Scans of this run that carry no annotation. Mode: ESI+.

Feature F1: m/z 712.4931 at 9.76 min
115.0751 [1]
157.1222 [2]
429.2881 [1]
691.9629 [1]
708.9995 [1]
709.4460 [1]
712.4930 [100]

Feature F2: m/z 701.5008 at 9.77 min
73.0650 [11]
81.0300 [18]
99.0796 [18]
115.0774 [15]
131.1075 [24]
157.1220 [100]
177.1184 [20]
215.1629 [36]
295.1908 [15]
371.2458 [24]
429.2806 [22]
697.8032 [34]
698.1417 [74]
698.4719 [60]
698.8004 [23]
698.9621 [15]
699.1432 [11]
699.4882 [15]

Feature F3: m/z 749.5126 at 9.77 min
175.1377 [2]
255.1624 [1]
690.4933 [2]
712.4989 [2]
731.8356 [2]
732.4916 [1]
746.1722 [16]
746.5086 [23]
746.8424 [15]
747.0006 [1]
747.1749 [9]
747.4716 [3]
747.5092 [4]
747.7896 [2]
747.8445 [2]
749.5111 [100]

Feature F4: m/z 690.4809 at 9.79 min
99.0809 [1]
117.0912 [1]
157.1208 [2]
669.4576 [1]
688.1310 [1]
688.4642 [1]
690.4793 [100]

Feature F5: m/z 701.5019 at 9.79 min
99.0797 [36]
115.0767 [15]
117.0903 [14]
157.1227 [100]
177.1185 [11]
215.1629 [19]
233.1750 [11]
295.1933 [22]
353.2310 [13]
371.2423 [18]
411.2752 [14]
429.2886 [29]
487.3317 [13]
545.3786 [11]
697.8063 [28]
698.1355 [30]
698.4706 [30]
698.8066 [13]

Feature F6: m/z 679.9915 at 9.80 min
99.0801 [20]
115.0741 [18]
117.0895 [11]
157.1221 [100]
158.1232 [12]
177.1176 [10]
206.1370 [8]
215.1650 [27]
216.1687 [8]
233.1724 [8]
371.2451 [29]
429.2863 [33]
469.3179 [19]
487.3249 [11]
527.3629 [12]
545.3679 [13]
678.1277 [9]
678.4660 [12]

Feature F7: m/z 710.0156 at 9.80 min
99.0793 [4]
115.0753 [3]
157.1224 [19]
177.1175 [3]
206.1411 [4]
215.1638 [5]
295.1839 [2]
371.2463 [3]
411.2807 [2]
691.4790 [3]
706.4930 [74]
706.9938 [100]
707.1315 [3]
707.4954 [51]
707.8133 [4]
707.9966 [14]
708.1495 [3]
708.4945 [5]

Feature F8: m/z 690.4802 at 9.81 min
157.1213 [1]
669.4556 [1]
690.4800 [100]

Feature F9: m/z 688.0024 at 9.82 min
99.0792 [19]
115.0751 [17]
117.0902 [11]
157.1219 [100]
177.1189 [16]
206.1394 [14]
215.1648 [32]
273.2053 [11]
353.2355 [12]
371.2424 [16]
429.2877 [22]
669.4563 [29]
669.9578 [24]
670.4622 [12]
684.4800 [47]
684.9818 [66]
685.4811 [26]
685.9810 [11]

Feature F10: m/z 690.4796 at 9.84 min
157.1217 [1]
669.4545 [1]
690.4795 [100]

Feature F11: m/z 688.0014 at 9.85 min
99.0794 [24]
115.0749 [20]
117.0900 [8]
157.1216 [100]
177.1179 [19]
206.1395 [19]
215.1656 [29]
273.2073 [11]
353.2358 [10]
371.2432 [17]
429.2863 [17]
487.3298 [9]
669.4568 [40]
669.9592 [25]
670.4622 [9]
684.4789 [29]
684.9821 [28]
685.4815 [17]

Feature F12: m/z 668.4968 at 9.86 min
59.0507 [11]
81.0678 [4]
87.0433 [4]
97.0616 [6]
99.0794 [24]
108.0843 [4]
115.0741 [34]
117.0901 [100]
118.0949 [9]
157.1221 [62]
158.1245 [8]
159.1371 [6]
175.1319 [57]
176.1350 [8]
233.1763 [21]
234.1788 [6]
283.2672 [4]
291.2162 [5]

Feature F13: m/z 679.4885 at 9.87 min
81.0310 [7]
99.0799 [28]
115.0745 [15]
117.0901 [8]
157.1218 [100]
158.1253 [8]
177.1176 [7]
215.1643 [18]
255.1572 [6]
273.2066 [7]
295.1895 [11]
353.2313 [13]
371.2426 [19]
411.2743 [8]
429.2861 [19]
469.3192 [9]
487.3296 [12]
527.3636 [7]

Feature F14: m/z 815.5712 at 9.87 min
117.0909 [1]
175.1330 [2]
186.1227 [1]
215.1454 [1]
233.1741 [1]
331.2068 [1]
447.2925 [1]
690.4750 [1]
690.9752 [1]
815.5704 [100]

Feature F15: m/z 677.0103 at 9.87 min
81.0306 [9]
99.0796 [24]
115.0738 [13]
117.0903 [9]
157.1216 [100]
158.1248 [8]
177.1195 [7]
215.1640 [18]
295.1876 [8]
353.2323 [13]
371.2437 [20]
411.2748 [10]
429.2872 [22]
469.3200 [8]
487.3276 [12]
527.3608 [7]
545.3719 [6]
585.4066 [7]

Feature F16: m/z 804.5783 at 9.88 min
117.0894 [100]
175.1324 [63]
186.1241 [19]
233.1750 [44]
291.2181 [14]
313.1992 [25]
389.2532 [28]
447.2998 [17]
505.3387 [15]
563.3833 [14]
679.4644 [21]
690.4785 [46]
690.9802 [27]
691.4845 [12]
737.5154 [16]
795.5471 [16]
801.0591 [16]
801.5498 [13]

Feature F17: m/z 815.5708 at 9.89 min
117.0902 [2]
175.1316 [1]
186.1218 [1]
215.1458 [1]
233.1751 [1]
389.2523 [1]
505.3360 [1]
690.4760 [1]
690.9792 [1]
815.5694 [100]

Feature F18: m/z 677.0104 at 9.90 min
81.0311 [7]
99.0802 [25]
115.0743 [18]
117.0900 [11]
157.1215 [100]
158.1250 [9]
177.1185 [6]
215.1641 [19]
233.1740 [5]
295.1887 [9]
353.2329 [13]
371.2444 [17]
411.2747 [10]
429.2852 [28]
469.3152 [9]
487.3268 [13]
527.3591 [10]
545.3721 [6]

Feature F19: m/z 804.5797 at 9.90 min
115.0741 [20]
117.0893 [100]
157.1039 [24]
175.1319 [95]
186.1243 [31]
233.1758 [48]
291.2195 [15]
313.2026 [30]
389.2506 [29]
429.2857 [16]
447.2941 [39]
487.3197 [15]
505.3394 [23]
563.3824 [26]
621.4254 [21]
679.4681 [18]
690.4781 [44]
690.9791 [29]

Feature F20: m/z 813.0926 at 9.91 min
117.0899 [100]
157.1017 [30]
175.1329 [73]
186.1230 [60]
233.1756 [56]
244.1656 [23]
313.2005 [24]
371.2404 [25]
389.2611 [34]
447.2982 [43]
505.3431 [30]
563.3901 [24]
621.4252 [33]
690.4841 [45]
690.9910 [46]
691.4766 [27]
795.5555 [23]
811.5131 [23]

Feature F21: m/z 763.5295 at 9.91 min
101.0572 [1]
157.1207 [3]
175.1287 [1]
177.1203 [1]
215.1662 [1]
313.1937 [1]
433.2778 [1]
549.3671 [1]
690.4803 [4]
690.9835 [3]
735.5046 [1]
760.8535 [1]
761.1580 [1]
761.4823 [2]
761.7963 [1]
763.5267 [100]

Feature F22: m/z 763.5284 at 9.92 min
81.0309 [1]
99.0797 [1]
101.0582 [2]
115.0727 [1]
117.0915 [2]
157.1217 [4]
371.2442 [1]
690.4756 [4]
690.9753 [2]
691.4799 [1]
691.9741 [1]
760.5035 [1]
761.4759 [2]
761.8038 [3]
763.5278 [100]

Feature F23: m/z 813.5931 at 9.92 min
117.0902 [100]
157.1019 [36]
157.1214 [24]
175.1327 [40]
186.1227 [24]
233.1750 [58]
371.2453 [21]
389.2567 [37]
447.2963 [55]
505.3372 [39]
563.3875 [34]
621.4230 [45]
679.4691 [30]
690.4824 [29]
690.9720 [18]
737.5121 [33]
738.5121 [20]
795.5566 [25]

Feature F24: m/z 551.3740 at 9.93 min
549.3657 [5]
551.3763 [100]

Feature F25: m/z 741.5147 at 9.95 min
115.0755 [1]
157.1193 [2]
177.1218 [1]
215.1649 [1]
720.9937 [1]
738.0126 [1]
738.4703 [1]
738.8083 [1]
741.5131 [100]

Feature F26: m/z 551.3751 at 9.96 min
296.2683 [4]
549.7051 [7]
551.3763 [100]

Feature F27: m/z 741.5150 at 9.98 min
99.0807 [1]
117.0873 [1]
157.1223 [2]
177.1169 [1]
206.1354 [1]
215.1644 [1]
295.1943 [1]
389.2560 [1]
491.3169 [1]
505.3390 [1]
607.4084 [1]
665.4437 [1]
716.8180 [1]
723.4927 [1]
738.4854 [1]
738.8024 [1]
741.5135 [100]

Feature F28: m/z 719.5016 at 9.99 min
99.0785 [1]
117.0892 [1]
157.1228 [2]
158.1241 [1]
206.1432 [1]
353.2259 [1]
371.2508 [1]
429.2838 [1]
690.4804 [1]
690.9805 [1]
698.4811 [1]
698.9652 [1]
716.8176 [8]
717.1525 [12]
717.4899 [6]
717.8210 [3]
719.5007 [100]

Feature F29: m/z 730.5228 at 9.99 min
81.0316 [13]
99.0805 [17]
115.0757 [17]
157.1218 [100]
158.1233 [17]
215.1624 [18]
295.1886 [20]
353.2271 [12]
371.2455 [26]
411.2802 [13]
429.2840 [22]
469.3213 [13]
487.3289 [16]
527.3614 [12]
585.4071 [14]
727.4912 [35]
727.9846 [14]
728.4875 [27]

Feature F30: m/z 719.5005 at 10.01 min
157.1207 [2]
215.1648 [1]
716.8154 [2]
717.1538 [3]
717.4846 [1]
717.8148 [1]
719.4998 [100]

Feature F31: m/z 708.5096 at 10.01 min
99.0793 [17]
115.0745 [15]
117.0897 [8]
157.1213 [100]
158.1225 [10]
206.1396 [11]
215.1622 [13]
255.1583 [7]
273.2061 [7]
295.1893 [11]
313.1989 [7]
353.2324 [10]
371.2434 [19]
411.2809 [9]
429.2838 [19]
487.3296 [9]
545.3737 [9]
603.4068 [6]

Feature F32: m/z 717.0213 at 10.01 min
99.0799 [34]
115.0744 [22]
117.0902 [20]
157.1215 [91]
158.1266 [16]
175.1302 [16]
177.1158 [19]
206.1395 [29]
215.1658 [36]
371.2472 [13]
429.2903 [17]
487.3321 [18]
698.4711 [15]
713.5027 [62]
714.0015 [100]
714.4998 [31]
714.9755 [13]
715.4800 [17]

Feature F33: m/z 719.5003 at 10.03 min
157.1218 [2]
716.8210 [1]
717.1519 [1]
719.4998 [100]

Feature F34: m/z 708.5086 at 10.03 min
81.0306 [9]
99.0795 [30]
115.0747 [16]
117.0895 [12]
157.1215 [100]
158.1241 [15]
175.1311 [7]
177.1176 [12]
215.1643 [21]
233.1743 [7]
295.1876 [9]
353.2300 [12]
371.2433 [19]
411.2738 [8]
429.2867 [29]
469.3183 [7]
487.3303 [12]
527.3618 [8]

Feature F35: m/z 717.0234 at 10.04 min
99.0799 [22]
115.0744 [15]
117.0909 [10]
157.1220 [100]
158.1261 [14]
177.1186 [16]
206.1400 [12]
215.1630 [27]
235.1608 [10]
273.2074 [9]
371.2434 [13]
429.2866 [22]
487.3307 [10]
698.4742 [19]
698.9756 [15]
713.4999 [42]
714.0007 [51]
714.4999 [29]

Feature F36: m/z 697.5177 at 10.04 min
59.0510 [9]
99.0800 [22]
115.0746 [30]
117.0901 [100]
118.0913 [7]
145.1232 [6]
157.1214 [43]
158.1258 [17]
175.1323 [58]
176.1359 [10]
233.1745 [17]
549.3619 [5]
607.4101 [6]
694.4069 [5]

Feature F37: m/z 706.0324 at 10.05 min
99.0797 [20]
115.0743 [14]
117.0903 [8]
157.1217 [100]
158.1235 [7]
177.1197 [8]
215.1653 [20]
233.1745 [7]
295.1900 [11]
353.2311 [11]
371.2440 [16]
411.2743 [8]
429.2860 [21]
469.3152 [6]
487.3272 [11]
527.3602 [8]
702.4800 [13]
702.8152 [12]

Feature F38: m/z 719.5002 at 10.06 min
157.1208 [2]
719.5001 [100]

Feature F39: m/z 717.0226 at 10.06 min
99.0793 [21]
115.0754 [12]
157.1212 [100]
158.1245 [10]
177.1181 [19]
206.1394 [23]
215.1637 [23]
273.2076 [11]
353.2326 [9]
371.2419 [15]
429.2843 [15]
487.3315 [9]
698.4760 [18]
698.9767 [19]
713.4981 [22]
714.0001 [43]
714.5029 [13]

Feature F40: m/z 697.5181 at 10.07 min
59.0506 [8]
87.0435 [5]
99.0799 [18]
115.0754 [32]
117.0904 [100]
157.1212 [65]
158.1271 [7]
173.1203 [4]
175.1328 [39]
176.1362 [4]
215.1635 [4]
233.1752 [24]
447.3005 [4]
607.4080 [4]
665.4402 [4]
694.6164 [5]
695.4386 [7]

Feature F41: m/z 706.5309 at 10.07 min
99.0799 [24]
115.0740 [16]
117.0897 [8]
157.1214 [100]
158.1250 [10]
177.1191 [7]
206.1403 [7]
215.1646 [20]
273.2091 [8]
295.1881 [10]
353.2339 [11]
371.2437 [19]
411.2751 [6]
429.2846 [18]
469.3162 [7]
487.3243 [10]
527.3571 [8]
545.3744 [6]

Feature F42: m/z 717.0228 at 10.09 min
99.0803 [25]
115.0738 [17]
117.0896 [8]
157.1220 [100]
158.1236 [14]
177.1179 [23]
206.1400 [18]
215.1629 [17]
235.1609 [12]
371.2411 [19]
429.2861 [16]
487.3246 [10]
545.3681 [8]
698.4804 [20]
698.9789 [12]
713.4969 [16]
713.9999 [23]
714.4977 [10]

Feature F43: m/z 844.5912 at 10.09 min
117.0904 [2]
175.1319 [2]
186.1244 [2]
233.1738 [1]
291.2172 [1]
389.2483 [1]
621.4236 [1]
679.4688 [1]
719.5013 [3]
719.9992 [2]
720.5046 [1]
841.2208 [1]
844.5906 [100]

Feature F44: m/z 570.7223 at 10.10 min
568.3684 [2]
570.7224 [100]

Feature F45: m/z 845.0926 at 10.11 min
117.0898 [2]
175.1336 [1]
186.1238 [1]
233.1748 [1]
313.1975 [1]
389.2567 [1]
505.3409 [1]
563.3855 [1]
719.5007 [2]
720.0011 [2]
720.5082 [1]
737.5048 [1]
843.5806 [3]
845.0921 [100]

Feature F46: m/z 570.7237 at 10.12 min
569.0565 [1]
570.7230 [100]

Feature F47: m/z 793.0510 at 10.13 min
101.0579 [3]
117.0883 [2]
157.1191 [3]
719.5024 [6]
719.9996 [8]
720.5029 [2]
736.1643 [2]
789.8597 [2]
790.1962 [2]
790.5228 [2]
793.0499 [100]

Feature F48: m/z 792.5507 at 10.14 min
115.0746 [2]
157.1184 [2]
719.5059 [2]
719.9885 [2]
736.1609 [2]
770.5289 [2]
792.5484 [100]

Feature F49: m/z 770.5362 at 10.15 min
157.1217 [3]
607.4091 [1]
767.4813 [2]
768.2327 [2]
770.5341 [100]

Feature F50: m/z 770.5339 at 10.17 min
99.0790 [2]
117.0909 [1]
157.1202 [2]
433.2864 [1]
447.2915 [2]
766.8197 [1]
767.0476 [1]
767.1606 [2]
767.4830 [3]
770.5325 [100]

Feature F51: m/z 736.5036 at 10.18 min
99.0791 [4]
115.0719 [5]
117.0892 [7]
157.1215 [18]
177.1173 [4]
255.1557 [5]
371.2443 [8]
734.7234 [4]
736.5004 [100]

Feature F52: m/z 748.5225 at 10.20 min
117.0896 [1]
157.1219 [2]
206.1399 [1]
371.2437 [1]
719.5013 [1]
719.9986 [1]
728.5054 [1]
745.5021 [1]
745.8276 [1]
746.1696 [1]
746.8334 [1]
748.5208 [100]

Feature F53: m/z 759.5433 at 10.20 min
99.0784 [30]
115.0773 [13]
117.0897 [21]
131.1017 [18]
157.1218 [100]
175.1297 [19]
206.1434 [14]
215.1633 [22]
273.2119 [13]
411.2790 [14]
429.2934 [23]
491.3210 [22]
665.4562 [15]
736.1603 [17]
756.5107 [45]
757.0137 [17]
757.5215 [21]
757.8102 [21]

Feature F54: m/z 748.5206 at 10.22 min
157.1217 [2]
215.1657 [1]
748.5213 [100]

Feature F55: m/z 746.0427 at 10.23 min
99.0789 [26]
115.0745 [17]
117.0904 [18]
157.1217 [100]
158.1242 [10]
175.1328 [11]
177.1175 [24]
206.1398 [20]
215.1622 [33]
233.1747 [17]
371.2425 [17]
411.2750 [11]
429.2858 [19]
727.5001 [12]
727.9941 [10]
742.5186 [51]
743.0219 [48]
743.5259 [32]

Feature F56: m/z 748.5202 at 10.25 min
99.0792 [1]
157.1213 [2]
206.1385 [1]
215.1628 [1]
748.5206 [100]

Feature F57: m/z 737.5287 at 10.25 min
99.0797 [26]
115.0749 [12]
117.0891 [10]
157.1209 [100]
158.1249 [13]
177.1173 [9]
206.1385 [9]
215.1640 [22]
233.1751 [11]
295.1896 [10]
353.2324 [12]
371.2426 [23]
411.2717 [7]
429.2862 [22]
469.3211 [8]
487.3264 [10]
527.3597 [11]
545.3674 [7]

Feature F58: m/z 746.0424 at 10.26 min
99.0792 [19]
115.0741 [12]
157.1212 [100]
177.1178 [26]
206.1382 [17]
215.1628 [20]
233.1746 [7]
235.1610 [7]
273.2061 [9]
371.2439 [11]
429.2848 [12]
469.3165 [7]
727.5005 [10]
727.9973 [11]
742.5215 [31]
743.0211 [34]
743.5203 [14]
744.0334 [8]

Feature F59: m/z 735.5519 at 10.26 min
99.0794 [26]
115.0744 [13]
117.0900 [12]
157.1213 [100]
158.1236 [7]
177.1176 [10]
206.1375 [5]
215.1636 [26]
216.1655 [7]
233.1741 [8]
273.2060 [6]
295.1881 [8]
353.2316 [14]
371.2427 [19]
429.2853 [22]
469.3180 [6]
487.3329 [10]
527.3582 [10]

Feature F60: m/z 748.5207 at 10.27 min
99.0793 [1]
157.1212 [2]
215.1633 [1]
429.2885 [1]
727.4970 [1]
748.5206 [100]

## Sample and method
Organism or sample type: Mus musculus
Mass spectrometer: impact
Method: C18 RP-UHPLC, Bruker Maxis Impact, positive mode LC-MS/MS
